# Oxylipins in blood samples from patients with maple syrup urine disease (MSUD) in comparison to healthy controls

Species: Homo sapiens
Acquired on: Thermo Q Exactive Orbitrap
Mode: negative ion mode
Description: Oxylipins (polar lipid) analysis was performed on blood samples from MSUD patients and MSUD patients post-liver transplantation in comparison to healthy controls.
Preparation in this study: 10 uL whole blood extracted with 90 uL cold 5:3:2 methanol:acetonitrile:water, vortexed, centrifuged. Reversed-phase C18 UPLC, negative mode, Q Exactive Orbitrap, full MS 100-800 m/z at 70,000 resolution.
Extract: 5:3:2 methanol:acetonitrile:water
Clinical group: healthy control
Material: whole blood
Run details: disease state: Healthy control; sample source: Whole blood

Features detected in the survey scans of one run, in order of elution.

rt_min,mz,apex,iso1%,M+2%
0.69,718.388,2.2e5,-,-
0.69,544.513,2.2e5,-,-
0.69,410.624,2.1e5,-,-
0.69,630.675,2.0e5,-,-
0.69,272.795,1.9e5,-,-
0.69,434.685,1.7e5,-,-
0.70,241.960,4.8e5,-,-
0.70,626.484,4.7e5,-,-
0.70,600.474,4.5e5,-,-
0.70,418.664,4.3e5,-,-
0.70,253.999,4.1e5,-,-
0.70,238.025,4.0e5,-,-
0.70,528.539,3.8e5,-,-
0.70,596.480,3.5e5,-,-
0.70,178.050,3.4e5,-,-
0.70,164.071,3.4e5,-,-
0.70,360.752,3.3e5,-,-
0.70,267.073,3.2e5,-,-
0.70,364.895,3.1e5,-,-
0.70,622.489,3.0e5,-,-
0.70,242.052,2.8e5,-,-
0.70,646.453,2.8e5,-,-
0.70,362.898,2.8e5,-,-
0.70,364.747,2.7e5,-,-
0.70,628.481,2.6e5,-,-
0.70,183.962,2.6e5,-,-
0.70,420.708,2.3e5,-,-
0.70,260.980,2.2e5,-,-
0.70,459.950,2.0e5,-,-
0.71,366.109,4.4e5,-,-
0.71,173.986,2.9e5,-,-
0.71,181.000,2.8e5,-,-
0.71,308.099,2.7e5,-,-
0.71,550.553,2.7e5,-,-
0.71,274.989,2.7e5,-,-
0.71,181.050,2.6e5,-,-
0.71,276.077,2.5e5,-,-
0.71,347.084,2.4e5,-,-
0.71,346.924,2.3e5,-,-
0.71,130.050,2.3e5,-,-
0.71,173.092,2.1e5,-,-
0.71,212.002,2.1e5,-,-
0.71,210.065,2.0e5,-,-
0.71,288.966,4.7e5,-,-
0.71,290.963,3.7e5,-,-
0.71,204.994,3.3e5,-,-
0.71,105.018,3.1e5,-,-
0.71,539.139,3.0e5,-,-
0.71,277.051,2.8e5,-,-
0.71,219.045,2.6e5,-,-
0.71,188.986,2.5e5,-,-
0.71,281.036,2.4e5,-,-
0.71,217.018,2.4e5,-,-
0.71,318.077,2.1e5,-,-
0.71,246.832,1.9e5,-,-
0.71,228.081,1.9e5,-,-
0.72,173.008,4.4e5,-,-
0.72,224.979,3.3e5,-,-
0.72,125.017,3.0e5,-,-
0.72,348.921,2.7e5,-,-
0.72,111.007,2.6e5,-,-
0.72,197.022,2.5e5,-,-
0.72,264.058,2.4e5,-,-
0.72,115.919,2.3e5,-,-
0.72,292.073,2.0e5,-,-
0.72,475.886,2.0e5,-,-
0.72,114.018,2.0e5,-,-
0.72,305.045,1.8e5,-,-
0.72,143.010,1.7e5,-,-
0.72,125.023,1.7e5,-,-
0.72,397.093,1.5e5,-,-
0.72,168.017,4.4e5,-,-
0.72,228.860,3.4e5,-,-
0.72,157.036,2.8e5,-,-
0.72,130.943,2.7e5,-,-
0.72,242.079,2.0e5,-,-
0.72,114.933,1.8e5,-,-
0.72,288.120,1.4e5,-,-
0.72,100.932,1.4e5,-,-
0.73,178.858,3.1e5,-,-
0.73,244.835,2.9e5,-,-
0.73,174.860,2.6e5,-,-
0.73,687.057,1.8e5,-,-
0.73,614.145,1.8e5,-,-
0.73,312.094,1.4e5,-,-
0.73,363.080,1.4e5,-,-
0.73,183.006,1.4e5,-,-
0.73,180.859,4.6e5,-,-
0.73,226.996,3.8e5,-,-
0.73,241.012,3.2e5,-,-
0.73,212.849,2.5e5,-,-
0.73,164.835,1.9e5,-,-
0.73,138.889,1.9e5,-,-
0.73,149.008,1.7e5,-,-
0.73,203.103,1.7e5,-,-
0.73,477.883,1.5e5,-,-
0.73,305.570,1.5e5,-,-
0.73,210.848,1.5e5,-,-
0.73,182.856,1.5e5,-,-
0.73,242.923,1.4e5,-,-
